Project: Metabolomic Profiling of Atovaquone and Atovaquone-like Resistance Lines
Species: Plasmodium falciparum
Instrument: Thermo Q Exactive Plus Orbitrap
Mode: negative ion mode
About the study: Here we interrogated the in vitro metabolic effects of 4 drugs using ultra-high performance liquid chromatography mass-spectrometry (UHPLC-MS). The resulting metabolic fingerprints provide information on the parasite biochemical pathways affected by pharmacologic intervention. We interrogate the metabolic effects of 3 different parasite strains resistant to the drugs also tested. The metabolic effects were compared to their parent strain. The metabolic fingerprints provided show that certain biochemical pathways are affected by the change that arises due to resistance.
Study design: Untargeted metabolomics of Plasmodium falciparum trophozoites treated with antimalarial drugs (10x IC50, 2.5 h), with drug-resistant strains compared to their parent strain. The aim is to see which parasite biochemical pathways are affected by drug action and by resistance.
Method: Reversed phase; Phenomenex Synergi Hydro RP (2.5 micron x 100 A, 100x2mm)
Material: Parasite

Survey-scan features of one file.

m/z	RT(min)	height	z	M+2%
395.364	21.79	3.2e5	1	-
471.380	21.82	3.8e5	1	-
533.415	21.85	1.6e6	1	4
532.418	21.85	7.4e5	-	-
427.390	21.86	1.1e7	1	4
489.408	21.86	1.6e6	1	8
254.249	21.86	6.9e5	1	-
877.770	21.86	5.8e5	1	16
509.393	21.86	5.2e5	1	5
759.666	21.86	4.0e5	1	11
488.412	21.86	3.9e5	-	-
855.789	21.86	3.8e5	1	14
751.552	21.87	7.1e5	1	11
355.297	21.88	3.7e5	1	-
383.175	22.01	2.7e6	1	10
323.154	22.01	5.8e5	1	10
457.402	22.27	1.4e6	1	4
473.283	22.30	4.6e6	1	5
